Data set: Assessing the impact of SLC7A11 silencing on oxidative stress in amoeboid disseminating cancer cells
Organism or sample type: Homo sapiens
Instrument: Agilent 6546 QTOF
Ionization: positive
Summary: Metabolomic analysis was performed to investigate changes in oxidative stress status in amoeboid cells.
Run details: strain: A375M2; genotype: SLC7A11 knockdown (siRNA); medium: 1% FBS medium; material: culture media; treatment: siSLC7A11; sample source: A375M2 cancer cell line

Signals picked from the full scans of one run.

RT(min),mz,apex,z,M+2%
10.01,526.959,1.3e4,-,-
10.01,284.144,1.3e4,-,-
10.01,522.251,1.0e4,-,-
10.01,203.079,8.2e3,-,-
10.01,761.172,8.1e3,-,-
10.01,742.977,7.2e3,-,-
10.01,108.043,6.6e3,-,-
10.01,111.090,6.1e3,-,-
10.02,529.070,3.9e4,1,14
10.02,593.162,3.6e4,1,15
10.02,139.085,3.5e4,-,-
10.02,587.147,3.4e4,1,15
10.02,247.109,3.3e4,1,-
10.02,491.169,3.3e4,-,-
10.02,609.128,3.1e4,1,23
10.02,889.240,3.0e4,1,25
10.02,615.145,3.0e4,1,47
10.02,705.031,2.9e4,1,18
10.02,199.051,2.8e4,-,-
10.02,535.085,2.7e4,1,20
10.02,202.051,2.3e4,-,-
10.02,110.059,2.0e4,-,-
10.02,199.106,1.9e4,-,-
10.02,199.069,1.9e4,-,-
10.02,207.042,1.7e4,-,-
10.02,153.064,1.6e4,-,-
10.02,445.117,1.6e4,1,-
10.02,763.108,1.5e4,-,-
10.02,911.222,1.4e4,1,41
10.02,803.164,1.4e4,-,-
10.02,664.975,1.3e4,-,-
10.02,905.207,1.3e4,1,-
10.02,473.035,1.0e4,1,-
10.02,105.043,9.8e3,-,-
10.02,427.134,9.7e3,-,-
10.02,1201.283,8.3e3,-,-
10.02,861.243,8.2e3,-,-
10.02,711.045,8.2e3,-,-
10.02,218.010,7.9e3,-,-
10.02,128.069,7.7e3,-,-
10.02,880.994,7.3e3,-,-
10.02,153.100,7.2e3,-,-
10.02,393.972,7.1e3,-,-
10.02,277.029,6.8e3,-,-
10.02,359.054,6.7e3,-,-
10.02,785.086,6.7e3,-,-
10.02,246.059,6.3e3,-,-
10.02,801.055,6.3e3,-,-
10.02,732.492,6.3e3,-,-
10.02,475.025,6.2e3,-,-
10.04,105.032,3.9e4,-,-
10.04,335.040,1.4e4,-,-
10.04,539.263,1.2e4,-,-
10.04,295.123,1.1e4,-,-
10.04,416.223,1.1e4,-,-
10.04,518.291,8.8e3,-,-
10.04,267.118,7.4e3,-,-
10.04,158.080,7.3e3,-,-
10.04,825.145,7.0e3,-,-
10.06,564.352,1.1e4,-,-
10.06,1146.956,9.6e3,2,-
10.06,520.105,7.4e3,-,-
10.07,569.190,3.4e4,1,-
10.07,591.172,2.5e4,-,-
10.07,425.155,2.0e4,1,-
10.07,825.329,1.6e4,1,-
10.07,585.283,1.4e4,-,-
10.07,847.313,1.4e4,-,-
10.07,745.151,1.3e4,-,-
10.07,553.213,1.1e4,-,-
10.07,409.178,9.8e3,-,-
10.09,869.297,2.2e4,1,-
10.09,875.309,1.7e4,-,-
10.09,474.150,1.2e4,1,-
10.09,144.092,8.8e3,-,-
10.09,124.074,8.6e3,-,-
10.09,396.894,6.9e3,-,-
10.09,496.132,5.9e3,-,-
10.09,188.027,5.8e3,-,-
10.11,749.176,4.1e4,1,12
10.11,126.061,3.7e4,-,-
10.11,183.111,3.6e4,-,-
10.11,493.037,3.5e4,-,-
10.11,224.027,3.5e4,1,-
10.11,155.088,3.4e4,-,-
10.11,813.377,3.3e4,1,30
10.11,502.149,3.1e4,1,-
10.11,176.064,3.1e4,-,-
10.11,1129.458,2.6e4,1,28
10.11,879.350,2.4e4,2,-
10.11,214.150,2.3e4,-,-
10.11,771.158,2.2e4,1,-
10.11,1113.480,1.8e4,1,47
10.11,868.359,1.6e4,2,-
10.11,499.053,1.5e4,-,-
10.11,242.915,1.5e4,-,-
10.11,793.141,1.5e4,-,-
10.11,595.205,1.5e4,-,-
10.11,521.036,1.4e4,-,-
10.11,780.270,1.4e4,-,-
10.11,890.340,1.4e4,2,-
10.11,867.310,1.3e4,-,-
10.11,477.064,1.2e4,-,-
10.11,887.332,1.2e4,2,-
10.11,752.271,1.1e4,-,-
10.11,215.137,1.1e4,-,-
10.11,1021.282,1.1e4,1,-
10.11,1071.263,1.1e4,1,-
10.11,653.329,1.0e4,-,-
10.11,730.289,1.0e4,-,-
10.11,589.187,9.9e3,-,-
10.11,845.321,9.9e3,-,-
10.11,193.132,9.7e3,-,-
10.11,774.253,9.6e3,-,-
10.11,211.456,8.8e3,-,-
10.11,567.205,8.7e3,-,-
10.11,1135.475,8.7e3,1,-
10.11,712.962,8.6e3,-,-
10.11,211.602,8.3e3,-,-
10.11,799.156,8.3e3,-,-
10.11,690.980,8.2e3,-,-
10.11,1027.295,8.1e3,-,-
10.11,869.359,7.9e3,-,-
10.11,440.858,7.9e3,-,-
10.11,418.876,7.7e3,-,-
10.11,211.549,7.6e3,-,-
10.11,555.227,7.5e3,-,-
10.11,1043.261,7.4e3,-,-
10.11,1052.372,7.2e3,-,-
10.11,711.222,7.2e3,-,-
10.11,425.051,6.9e3,-,-
10.11,891.334,6.9e3,-,-
10.11,1123.440,6.7e3,1,-
10.11,211.512,6.5e3,-,-
10.11,880.847,6.4e3,-,-
10.11,211.637,6.3e3,-,-
10.12,138.090,2.7e4,-,-
10.12,141.064,2.2e4,-,-
10.12,230.156,2.0e4,-,-
10.12,341.098,1.9e4,-,-
10.12,515.019,1.8e4,-,-
10.12,668.998,1.5e4,1,-
10.12,359.031,1.4e4,1,-
10.12,758.282,1.4e4,1,-
10.12,239.136,1.4e4,-,-
10.12,1049.278,1.4e4,1,-
10.12,281.078,1.2e4,-,-
10.12,211.421,1.0e4,-,-
10.12,213.178,9.3e3,-,-
10.12,755.191,9.3e3,-,-
10.12,211.440,7.9e3,-,-
10.12,110.095,7.1e3,-,-
10.12,322.993,6.0e3,-,-
10.12,211.567,5.9e3,-,-
10.14,190.178,1.6e4,-,-
10.14,444.083,1.0e4,-,-
10.14,142.158,9.4e3,-,-
10.16,533.212,2.9e4,1,-
10.16,422.101,1.1e4,-,-
10.16,527.119,8.0e3,-,-
10.17,814.828,1.5e4,2,-
10.17,201.067,1.4e4,-,-
10.17,815.328,1.3e4,2,-
10.17,505.137,1.2e4,-,-
10.17,490.171,1.2e4,-,-
10.17,274.105,1.1e4,-,-
10.17,803.838,9.2e3,2,-
10.17,194.077,8.7e3,-,-
10.17,822.811,7.5e3,2,-
10.19,241.028,3.8e4,-,-
10.19,175.032,3.7e4,-,-
10.19,180.061,3.3e4,-,-
10.19,114.036,3.2e4,-,-
10.19,197.126,3.0e4,-,-
10.19,416.090,2.9e4,1,-
10.19,176.969,2.4e4,-,-
10.19,217.062,1.8e4,-,-
10.19,125.026,1.5e4,-,-
10.19,122.026,1.4e4,-,-
10.19,203.080,1.4e4,-,-
10.19,120.010,1.4e4,-,-
10.19,583.288,1.1e4,-,-
10.19,214.926,1.0e4,-,-
10.19,382.924,1.0e4,-,-
10.19,120.079,9.7e3,-,-
10.19,220.040,9.7e3,-,-
10.19,298.049,9.1e3,-,-
10.19,116.069,8.3e3,-,-
10.19,761.185,7.4e3,-,-
10.19,169.016,7.3e3,-,-
10.21,162.089,1.4e4,-,-
10.21,447.137,1.3e4,-,-
10.21,608.379,1.2e4,-,-
10.21,151.982,9.1e3,-,-
10.21,144.064,8.0e3,-,-
10.21,177.031,6.8e3,-,-
10.21,725.258,6.7e3,-,-
10.21,189.067,6.3e3,-,-
10.21,295.071,6.3e3,-,-
10.22,789.033,1.4e4,1,26
